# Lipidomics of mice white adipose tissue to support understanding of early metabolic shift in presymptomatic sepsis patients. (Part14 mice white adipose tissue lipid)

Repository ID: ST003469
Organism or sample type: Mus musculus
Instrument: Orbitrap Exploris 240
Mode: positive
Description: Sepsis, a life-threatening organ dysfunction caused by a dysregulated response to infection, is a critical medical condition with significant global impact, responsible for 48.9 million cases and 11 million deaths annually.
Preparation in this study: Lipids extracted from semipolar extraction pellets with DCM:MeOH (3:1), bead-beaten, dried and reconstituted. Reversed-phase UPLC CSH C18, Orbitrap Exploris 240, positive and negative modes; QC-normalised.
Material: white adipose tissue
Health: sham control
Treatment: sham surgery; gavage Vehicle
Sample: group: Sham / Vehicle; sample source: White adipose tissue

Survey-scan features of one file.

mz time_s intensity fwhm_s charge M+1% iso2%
1156.383 858 5.2e6 4 1 109 75
768.628 858 5.0e6 4 1 73 60
1155.381 858 3.6e6 4 - - -
1143.384 858 3.1e6 4 1 93 56
1142.383 858 2.6e6 4 - - -
716.644 858 1.2e6 2 - - -
1141.365 858 9.7e5 3 - - -
655.527 859 4.1e6 5 1 50 -
665.591 859 3.1e6 10 - - -
789.601 859 3.0e6 4 1 47 -
1135.286 859 2.8e6 3 1 79 82
669.544 859 1.6e6 4 1 42 -
690.602 859 5.2e6 7 1 45 -
1130.295 859 4.6e6 3 1 110 -
767.616 859 2.1e6 5 - - -
1186.358 859 2.1e6 3 1 111 -
695.559 859 1.7e6 7 1 55 -
840.707 859 1.6e6 4 - - -
838.692 859 1.6e6 5 1 50 -
805.575 859 1.1e6 4 1 52 -
671.502 859 1.0e6 4 1 45 -
762.661 860 6.1e6 9 1 52 -
744.590 860 1.7e6 3 1 69 -
706.598 860 1.7e6 4 1 48 -
600.556 861 2.2e6 5 1 40 -
605.512 861 1.8e6 5 1 36 -
819.726 861 1.4e6 9 - - -
717.543 861 1.3e6 4 1 57 -
808.645 861 9.7e5 8 - - -
739.729 861 9.0e5 4 1 50 -
640.624 861 4.6e6 5 1 48 10
870.695 861 4.4e6 5 1 53 18
721.575 861 3.0e6 3 1 60 -
772.682 861 2.7e6 3 1 49 -
681.543 861 2.7e6 7 1 47 -
820.738 861 1.9e6 5 1 49 -
732.650 861 1.8e6 5 1 54 -
656.619 861 1.3e6 5 1 39 -
662.606 861 1.2e6 3 1 38 -
694.671 861 9.7e5 5 1 59 -
463.415 861 9.6e5 4 - - -
697.518 861 8.6e5 6 - - -
758.667 861 8.5e5 8 1 51 -
648.629 862 5.5e6 4 1 49 14
670.611 862 1.8e6 4 1 41 -
630.619 862 1.5e6 4 1 48 -
744.651 862 1.2e6 5 1 48 -
721.718 862 1.1e6 3 1 54 -
856.739 862 1.0e6 5 1 62 -
772.274 862 7.3e5 3 1 66 60
700.622 863 6.3e6 4 1 44 10
693.543 863 3.5e6 5 1 46 -
834.679 863 2.8e6 4 1 52 19
709.517 863 1.7e6 3 1 36 22
751.728 863 1.2e6 4 1 50 -
730.635 863 9.8e5 5 1 44 -
431.316 863 9.6e5 4 - - -
644.595 863 1.2e6 5 1 47 -
892.244 863 1.1e6 3 1 66 58
656.583 863 1.0e6 6 1 58 -
822.680 863 7.4e5 4 - - -
777.679 864 4.3e6 5 - - -
777.602 864 3.6e6 4 1 58 -
817.715 864 3.4e6 5 - - -
622.613 864 3.2e6 4 1 40 -
828.709 864 3.1e6 5 1 74 -
741.543 864 2.8e6 6 1 46 27
793.575 864 1.6e6 4 1 48 20
852.648 864 1.4e6 4 1 65 -
604.603 864 1.1e6 4 1 46 -
877.757 864 9.5e5 5 - - -
723.624 864 8.3e5 5 - - -
804.667 864 7.4e5 6 1 72 -
934.345 865 5.8e6 4 1 79 70
634.613 865 4.6e6 4 1 45 12
674.606 865 3.9e6 4 1 43 -
818.722 865 3.0e6 9 - - -
729.543 865 2.8e6 5 1 47 16
736.642 865 2.2e6 5 1 61 -
533.493 865 9.2e5 4 - - -
810.661 865 6.5e6 8 1 54 -
1206.293 865 2.1e6 5 1 114 -
626.572 865 1.9e6 10 1 38 -
654.595 865 1.9e6 10 - - -
1263.357 865 1.2e6 4 1 97 83
866.724 865 1.1e6 4 1 64 -
860.676 865 1.0e6 3 1 59 -
1262.355 865 9.4e5 5 - - -
831.590 865 7.5e5 6 1 54 -
702.603 866 4.8e6 6 1 49 -
1057.277 866 3.9e6 5 1 89 58
796.646 866 2.7e6 6 1 50 -
815.617 866 1.8e6 7 1 41 18
707.559 866 1.5e6 6 1 38 -
852.707 866 1.3e6 9 1 63 -
906.260 866 1.3e6 3 1 76 64
844.739 866 9.0e5 9 - - -
710.658 866 7.9e5 9 - - -
682.632 866 7.4e5 14 1 48 -
1410.418 867 4.8e6 5 1 125 -
1396.410 867 4.3e6 4 1 132 -
1056.276 867 3.4e6 5 - - -
720.650 867 2.5e6 9 - - -
1409.410 867 1.9e6 5 - - -
1389.309 867 1.8e6 5 1 132 -
1369.603 867 1.7e6 3 1 97 80
1369.165 867 1.6e6 3 1 91 88
832.680 867 1.4e6 5 1 43 -
1368.603 867 1.1e6 3 - - -
489.430 867 1.0e6 5 1 33 -
1335.348 867 1.0e6 3 - - -
1369.209 867 9.5e5 3 3 149 -
1395.399 867 8.2e5 3 - - -
699.533 867 2.5e6 7 1 42 21
397.368 867 2.4e6 10 - - -
423.383 867 1.3e6 8 1 38 -
708.650 868 6.3e6 10 1 51 -
734.666 868 6.2e6 7 1 51 11
694.634 868 2.9e6 10 - - -
802.666 868 2.6e6 5 1 58 -
673.517 868 2.0e6 9 1 37 17
519.477 868 1.5e6 4 1 41 -
714.604 869 2.6e6 5 1 54 -
721.653 869 1.2e6 9 - - -
805.712 869 1.1e6 3 - - -
719.559 869 9.4e5 5 1 57 -
548.504 869 8.5e5 32 - - -
706.632 869 2.5e6 10 1 50 -
613.571 869 1.8e6 4 - - -
812.666 869 1.1e6 6 - - -
630.594 869 1.0e6 3 1 47 -
669.541 870 1.5e6 5 1 48 -
826.693 870 1.3e6 11 1 60 -
614.574 870 1.3e6 5 - - -
858.695 870 9.9e5 5 1 60 -
809.663 870 9.1e5 5 - - -
803.617 871 5.2e6 4 1 54 20
854.724 871 3.6e6 5 1 67 25
819.590 871 2.1e6 4 1 58 28
631.528 871 9.8e5 5 - - -
1327.322 871 7.4e5 8 1 61 25
612.557 871 9.8e5 5 - - -
617.512 871 8.8e5 5 1 39 -
734.629 872 4.9e6 7 1 57 -
814.690 872 3.8e6 5 - - -
763.585 872 3.3e6 4 1 54 -
1322.322 872 2.0e6 18 1 131 -
739.585 872 1.7e6 5 1 40 -
592.676 873 5.9e6 4 1 48 11
691.607 873 1.8e6 5 - - -
779.558 873 1.1e6 5 1 59 -
545.493 873 1.0e6 3 1 41 -
638.572 873 4.9e6 8 1 46 -
906.259 873 4.5e6 4 1 81 71
643.528 873 2.7e6 5 1 43 -
746.666 873 2.1e6 5 1 49 -
650.645 873 1.2e6 4 1 49 -
381.300 873 1.1e6 4 - - -
784.646 874 6.4e6 7 1 53 -
709.574 874 5.2e6 6 1 46 12
760.681 874 3.1e6 8 1 57 -
840.708 874 2.6e6 10 1 55 -
789.602 874 2.2e6 4 1 55 -
732.650 874 1.6e6 7 1 59 -
725.548 874 1.5e6 5 1 54 19
782.634 874 1.3e6 4 - - -
659.502 874 1.0e6 5 1 40 -
1357.316 874 8.0e5 10 - - -
805.575 874 8.4e5 5 1 61 -
624.628 874 7.4e5 5 1 59 -
834.753 875 3.3e6 8 1 54 20
859.758 875 2.3e6 4 - - -
890.319 875 1.6e6 4 - - -
891.319 875 1.5e6 4 1 76 49
799.619 875 7.4e5 8 1 60 -
680.655 876 5.9e6 5 1 47 14
783.646 876 3.4e6 7 - - -
702.638 876 1.8e6 4 1 46 -
1230.405 876 1.8e6 5 1 103 96
1216.402 876 1.7e6 4 1 116 103
806.724 876 1.7e6 5 1 60 -
820.741 876 1.5e6 5 1 55 -
694.670 876 1.2e6 5 1 44 -
986.758 876 1.6e6 5 1 59 24
740.619 876 1.4e6 8 1 65 -
1229.400 876 1.1e6 5 - - -
570.524 876 7.6e5 3 - - -
1206.304 877 3.6e6 4 1 83 74
654.640 877 3.1e6 4 1 37 -
1262.370 877 2.6e6 3 1 88 80
1204.314 877 1.9e6 3 1 120 -
1260.376 877 1.2e6 3 1 124 -
676.622 877 1.0e6 4 1 55 -
692.656 878 1.7e6 4 1 48 -
1012.773 878 1.2e6 5 1 65 26
807.590 878 5.3e6 6 1 52 27
666.603 878 4.7e6 5 1 48 -
828.709 878 4.3e6 7 1 52 -
814.691 878 3.7e6 8 1 54 -
671.559 878 2.0e6 8 1 43 -
752.677 878 1.6e6 4 1 52 -
757.631 878 8.9e5 3 - - -
781.632 879 4.9e6 4 1 47 -
810.661 879 2.2e6 4 1 52 -
797.606 879 1.1e6 4 1 52 -
520.509 879 9.0e5 4 1 44 -
666.640 880 5.2e6 4 1 48 15
688.622 880 3.0e6 4 1 41 -
648.629 880 2.9e6 4 1 43 -
636.629 880 2.2e6 4 1 54 -
1464.331 880 1.6e6 3 1 118 101
603.571 880 1.1e6 3 1 29 -
1463.330 880 9.8e5 3 - - -
503.482 880 8.4e5 4 1 50 -
658.611 880 7.9e5 4 1 48 -
858.755 880 6.6e6 4 1 64 24
1470.429 880 2.7e6 4 1 117 -
1484.436 880 2.4e6 4 1 143 -
614.572 880 1.7e6 5 1 42 -
619.528 880 1.4e6 4 1 33 -
720.613 880 1.2e6 5 1 43 -
1483.427 880 1.0e6 4 - - -
1443.166 880 9.8e5 3 1 120 85
1443.640 880 7.9e5 3 1 118 -
1443.219 880 7.7e5 3 1 139 -
807.647 881 5.0e6 3 1 48 16
690.603 881 3.7e6 7 1 53 -
844.735 881 2.8e6 9 1 41 -
823.622 881 1.3e6 3 1 53 -
662.623 881 1.2e6 4 1 56 26
692.619 882 4.9e6 10 1 47 -
695.559 882 1.7e6 5 1 39 -
697.575 882 2.3e6 8 1 47 -
645.544 882 1.2e6 5 1 45 -
640.588 883 2.3e6 5 1 41 -
740.676 883 7.8e5 7 1 61 -
812.676 884 6.2e6 4 1 57 -
817.633 884 2.0e6 4 1 65 18
868.739 884 1.6e6 4 1 59 -
833.606 884 9.0e5 4 1 62 -
1144.347 884 4.3e6 3 1 110 106
683.559 884 3.8e6 4 1 53 14
720.650 884 1.8e6 7 1 51 -
699.533 884 1.2e6 4 1 47 16
1008.364 885 3.8e6 4 1 100 88
750.657 885 3.6e6 5 1 44 -
764.677 885 3.6e6 4 1 50 20
743.559 885 3.1e6 4 1 44 19
734.666 885 2.1e6 9 1 52 -
652.588 885 1.1e6 8 1 53 -
663.533 886 2.8e6 4 1 52 12
1272.128 886 2.7e6 3 1 78 37
607.566 886 2.6e6 4 1 35 12
341.305 886 1.6e6 4 1 29 -
831.727 886 1.6e6 4 - - -
684.650 886 1.4e6 4 1 48 -
795.590 886 9.2e5 4 1 66 -
625.577 886 8.5e5 3 - - -
804.708 886 4.0e6 7 1 55 -
753.601 886 3.4e6 8 1 49 -
779.617 886 1.8e6 9 1 53 -
769.575 886 1.6e6 7 1 52 -
670.634 886 8.6e5 3 1 40 -
794.722 886 7.2e5 5 1 57 -
854.723 887 4.0e6 4 1 61 -
790.692 887 3.3e6 7 1 46 -
803.617 887 3.0e6 4 1 49 -
840.708 887 1.8e6 6 1 63 -
819.590 887 1.3e6 4 1 56 -
777.678 887 1.3e6 7 - - -
846.754 888 1.5e6 4 1 51 -
1458.231 888 1.1e6 13 - - -
766.635 888 9.5e5 5 1 55 -
718.634 889 1.8e6 11 1 49 -
872.769 889 1.2e6 5 1 71 29
709.574 890 3.6e6 7 1 57 -
816.709 890 2.6e6 8 1 55 -
760.681 890 2.1e6 7 1 49 -
780.655 890 1.4e6 3 1 63 21
725.549 890 1.3e6 7 1 48 -
694.671 890 7.7e5 5 1 57 -
1210.291 890 7.7e5 6 1 62 29
716.619 890 3.2e6 5 1 50 -
1304.424 890 1.7e6 3 1 109 109
1291.422 890 1.6e6 3 1 95 64
1325.322 890 1.5e6 6 - - -
1322.324 890 1.5e6 7 - - -
1290.419 890 1.2e6 3 - - -
1303.419 890 9.9e5 3 - - -
830.663 890 9.5e5 3 1 62 -
546.525 890 8.3e5 5 1 40 -
824.675 890 8.2e5 5 1 51 -
1369.184 890 8.2e5 3 1 99 95
529.498 890 7.5e5 3 1 31 -
821.606 891 6.6e6 4 1 56 19
842.724 891 6.5e6 4 1 63 -
828.707 891 5.5e6 4 1 67 -
668.655 891 9.8e5 5 1 44 -
1459.233 892 1.9e6 11 1 96 90
425.399 892 1.5e6 4 1 32 -
736.682 892 5.7e6 5 1 55 14
722.666 892 2.7e6 5 1 55 13
701.549 892 1.9e6 5 1 54 18
684.614 892 7.9e5 12 1 49 -
491.446 892 7.3e5 4 1 33 -
980.279 893 2.8e6 4 1 86 79
709.649 893 1.3e6 9 - - -
1279.334 893 1.1e6 4 1 113 85
1278.332 893 8.6e5 4 - - -
650.645 894 3.5e6 4 1 45 11
672.627 894 1.5e6 4 1 43 -
632.634 894 1.0e6 4 1 52 17
723.733 894 9.0e5 4 1 59 -
748.682 895 4.7e6 7 1 54 -
830.697 895 3.2e6 5 1 51 -
964.338 895 1.1e6 3 1 81 84
734.665 896 3.7e6 8 1 52 -
812.677 896 9.9e5 3 1 57 -
727.564 896 4.6e6 5 1 47 17
451.415 896 2.4e6 5 1 30 -
1308.216 896 2.0e6 5 1 128 -
744.652 896 1.9e6 26 - - -
732.615 896 1.8e6 4 1 43 -
489.430 896 1.5e6 5 1 34 -
1364.279 896 1.3e6 4 1 115 -
477.394 896 7.9e5 5 1 41 -
654.604 896 7.6e5 11 1 51 -
742.636 897 3.6e6 5 1 55 -
747.591 897 1.5e6 4 1 47 -
1206.293 897 7.2e5 5 - - -
736.644 898 4.3e6 9 1 53 14
741.601 898 1.6e6 8 1 28 -
697.575 898 1.2e6 8 1 44 -
836.688 898 7.5e5 5 1 57 31
762.660 899 4.9e6 5 1 50 17
826.692 899 2.9e6 9 1 57 -
1218.366 899 2.7e6 3 1 112 -
730.634 899 2.6e6 9 1 54 -
767.616 899 1.7e6 5 1 40 -
832.719 899 1.6e6 9 1 49 15
792.706 899 1.3e6 19 1 53 -
818.720 899 1.3e6 9 1 54 -
735.590 899 1.2e6 9 1 50 -
831.648 899 9.0e5 9 1 58 -
1398.266 899 7.7e5 15 1 129 -
573.524 899 7.6e5 4 1 42 -
732.651 899 6.0e6 9 1 55 -
786.660 899 5.9e6 4 1 60 -
814.693 899 5.3e6 4 1 58 -
737.606 899 2.8e6 7 1 53 -
842.723 899 2.3e6 4 1 63 -
806.666 899 2.2e6 7 1 53 -
791.617 899 2.0e6 4 1 54 -
819.648 899 1.6e6 4 1 59 14
870.755 899 1.3e6 4 1 59 -
666.604 900 2.2e6 7 1 47 -
671.559 900 1.6e6 6 1 41 -
788.714 900 1.3e6 5 1 59 -
756.651 900 1.2e6 9 1 64 -
807.592 900 7.4e5 4 1 48 -
695.638 901 1.5e6 9 1 31 -
1082.383 902 3.0e6 3 1 103 97
852.709 902 8.0e5 5 1 54 -
768.652 903 1.3e6 9 1 54 -
652.661 903 8.5e5 4 1 43 -
809.606 904 5.5e6 4 1 50 21
816.707 904 5.5e6 3 1 55 -
830.725 904 5.2e6 4 1 56 -
1392.474 904 4.4e6 4 1 126 -
668.619 904 1.2e6 10 1 46 15
1378.442 904 7.3e5 4 1 132 105
868.718 905 5.2e6 5 1 72 21
720.650 905 4.3e6 10 1 49 21
840.686 905 3.9e6 3 1 61 12
854.703 905 3.2e6 5 1 69 -
833.584 905 2.0e6 4 1 63 22
832.681 905 1.3e6 4 1 60 -
837.637 905 7.4e5 5 1 35 -
694.635 906 3.4e6 8 - - -
874.726 906 1.1e6 6 1 62 -
750.697 906 1.4e6 9 - - -
694.672 906 7.4e5 4 1 37 -
673.575 907 9.2e5 10 1 47 -
748.645 907 7.2e5 4 1 59 -
725.606 908 2.6e6 9 1 55 12
776.713 908 2.0e6 9 1 59 -
741.580 908 7.4e5 10 1 55 -
838.728 908 7.2e5 5 1 62 22
782.667 909 4.7e6 4 1 53 22
787.621 909 2.7e6 4 1 55 20
803.595 909 1.2e6 4 1 52 21
824.713 909 8.7e5 4 1 57 -
1054.297 910 1.7e6 3 1 106 98
834.697 910 1.2e6 5 1 69 -
839.655 910 7.6e5 4 1 60 -
792.708 911 4.0e6 4 1 62 16
771.590 911 3.6e6 4 1 49 18
778.690 911 3.5e6 4 1 54 17
706.635 912 6.4e6 4 1 50 -
711.590 912 3.7e6 5 1 49 -
